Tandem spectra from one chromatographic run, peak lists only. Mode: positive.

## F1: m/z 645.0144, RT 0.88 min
216.9877=45.5
272.7862=50.9
400.2222=54.6
406.0013=78.2
441.7990=58.2
445.0114=49.1
450.5275=47.3
467.6920=50.9
643.4855=56.4
645.0061=100.0

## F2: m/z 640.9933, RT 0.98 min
287.9481=66.7
334.9642=50.0
416.9323=83.3
478.1794=100.0
547.1099=55.6
552.4601=77.8
602.0173=86.1
602.9066=77.8
604.7318=75.0
615.3106=91.7

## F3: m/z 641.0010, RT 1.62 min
190.9631=57.4
266.9251=53.2
289.9409=68.1
300.9966=48.9
404.0233=68.1
493.7590=59.6
536.5291=85.1
602.0128=95.7
621.9847=63.8
641.0104=100.0

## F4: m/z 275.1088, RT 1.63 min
187.0320=7.1
193.0715=10.2
196.9116=8.2
204.9429=7.5
216.9478=8.5
257.9653=6.8
264.9101=11.6
265.8005=13.3
273.1705=6.5
275.1097=100.0

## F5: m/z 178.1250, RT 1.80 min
91.0533=7.1
119.0481=12.0
125.9619=4.9
132.0011=5.8
143.9779=5.1
148.9916=5.5
158.9615=4.2
167.9785=4.4
172.9486=5.1
178.1214=100.0

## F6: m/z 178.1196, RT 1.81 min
91.0538=10.1
109.0619=5.4
114.9685=3.3
119.0476=15.0
150.0142=5.7
154.9389=6.4
158.9583=8.2
178.1218=100.0

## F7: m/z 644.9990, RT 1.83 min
358.2377=25.0
375.9713=20.8
480.5859=34.4
489.0171=43.7
519.2811=22.9
524.8117=21.9
561.3826=32.3
561.8555=21.9
642.9927=27.1
645.0029=100.0

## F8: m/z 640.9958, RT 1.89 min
183.1028=23.3
289.9333=23.3
309.0087=29.2
329.9593=22.5
352.2571=30.0
355.1899=25.0
371.1841=20.8
574.4553=25.0
613.7076=21.7
640.9985=100.0

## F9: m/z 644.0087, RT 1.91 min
275.1151=5.6
309.9434=6.7
341.9572=7.0
351.9626=4.9
516.3735=6.7
565.0410=5.3
602.0239=11.6
641.0108=13.1
641.5089=10.7
644.0101=100.0

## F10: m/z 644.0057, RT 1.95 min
167.0731=5.9
370.8688=6.8
518.0057=8.5
540.8148=5.9
578.0654=5.9
582.0332=6.1
602.0119=14.8
641.0026=8.1
641.0399=8.3
644.0112=100.0

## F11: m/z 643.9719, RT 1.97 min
211.0378=97.0
258.9475=90.9
348.0064=100.0
423.7794=90.9
435.1645=94.0
476.2420=87.9
477.9888=94.0
546.0120=75.8
602.0473=78.8
603.0176=87.9

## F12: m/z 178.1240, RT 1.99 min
91.0519=97.5
119.0251=100.0
119.0476=67.5
151.0756=80.0
167.0210=62.5

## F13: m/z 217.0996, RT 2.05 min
144.0794=28.7
149.0506=7.6
155.0413=6.6
159.0737=4.4
164.0982=7.4
169.9467=5.2
176.9082=4.9
193.0045=12.0
217.1029=100.0

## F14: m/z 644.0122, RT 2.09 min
163.0028=7.7
290.9218=13.0
332.9924=8.7
348.9231=8.1
524.4952=7.7
533.9471=8.1
603.0338=10.8
609.0339=12.4
641.0035=18.6
644.0117=100.0

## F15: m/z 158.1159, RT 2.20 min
97.0052=6.1
97.0628=7.8
106.9916=9.9
114.9668=5.1
124.9968=5.3
125.0145=4.4
142.9823=6.6
143.0716=10.2
156.0651=4.4
158.1161=100.0

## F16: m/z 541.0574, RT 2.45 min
116.0279=3.1
156.0102=49.5
157.0124=7.0
158.0069=3.8
271.0315=100.0
272.0320=12.4
273.0242=6.1

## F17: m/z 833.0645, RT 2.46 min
293.0127=100.0
294.0170=11.2
295.0110=11.7
311.0265=5.2
563.0374=16.1
565.0372=3.8

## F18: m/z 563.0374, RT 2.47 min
271.0338=4.1
293.0131=100.0
294.0185=9.7
295.0150=11.0
311.0225=13.6
334.0459=3.9
531.6135=3.1

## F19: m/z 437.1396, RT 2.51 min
132.0843=9.1
136.0734=7.1
159.0285=6.0
163.0255=7.1
189.0400=6.4
280.7824=7.1
366.3450=7.5
379.1296=26.0
393.1369=8.4
437.1399=100.0

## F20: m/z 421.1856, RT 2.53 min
194.0017=9.4
232.8768=10.2
305.1575=31.2
339.8309=10.8
341.2054=9.1
363.1600=100.0
364.1703=13.8
375.1547=11.3
375.1767=11.1
398.9556=8.8

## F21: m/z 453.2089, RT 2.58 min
345.1636=3.0
393.2167=11.5
451.2167=100.0
453.2099=28.6

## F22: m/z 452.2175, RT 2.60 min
393.2093=45.3
394.2152=11.8
452.2190=100.0

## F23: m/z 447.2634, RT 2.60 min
87.0423=18.6
89.0584=42.2
103.0374=42.8
133.0835=35.1
147.0633=13.5
177.1097=15.6
235.1134=9.8
393.2093=20.0
429.2326=100.0
430.2351=30.3

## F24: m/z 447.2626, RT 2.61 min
89.0585=22.5
103.0371=40.5
133.0845=32.1
147.0643=9.9
177.1108=20.2
191.0872=15.4
393.2096=18.3
429.2313=100.0
430.2361=26.1
447.2637=10.9

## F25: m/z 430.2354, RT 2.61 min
87.0429=36.8
89.0580=58.2
103.0371=49.1
133.0838=84.2
177.1104=35.7
221.1344=18.5
235.1169=19.5
415.2560=100.0
416.2534=16.7
430.2414=17.8

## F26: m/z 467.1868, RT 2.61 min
407.1875=15.2
408.1933=5.9
465.1935=100.0

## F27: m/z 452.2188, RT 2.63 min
151.0194=4.2
224.9089=3.7
287.1410=4.9
327.1320=3.7
336.1571=3.3
393.2094=64.9
394.2101=11.7
427.0420=3.5
435.1801=4.2
452.2171=100.0

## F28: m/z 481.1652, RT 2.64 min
212.1205=7.4
225.1167=9.3
275.1229=10.4
279.1280=8.6
291.0621=9.0
340.9852=10.4
365.0912=8.1
440.9498=10.2
479.2361=7.9
481.1610=100.0

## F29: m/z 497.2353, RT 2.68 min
137.0614=5.1
184.0516=4.5
232.2855=5.4
297.8865=4.0
345.1867=4.8
357.1302=4.6
435.1496=4.8
495.2396=23.2
495.2803=4.5
497.2362=100.0

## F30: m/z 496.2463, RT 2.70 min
268.9792=2.4
370.2348=2.3
437.1368=2.4
437.2331=48.5
438.2365=6.0
456.1092=2.5
465.3384=2.7
491.2464=2.3
494.2073=3.1
496.2432=100.0

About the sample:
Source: Homo sapiens
Instrument: maXis
Study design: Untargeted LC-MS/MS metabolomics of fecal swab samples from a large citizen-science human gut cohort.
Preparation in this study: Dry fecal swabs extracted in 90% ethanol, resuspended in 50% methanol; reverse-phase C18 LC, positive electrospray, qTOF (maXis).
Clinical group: healthy
Material: feces
Extract: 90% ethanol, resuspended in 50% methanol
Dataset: AmericanGut3K dataset
Tags: Fecal
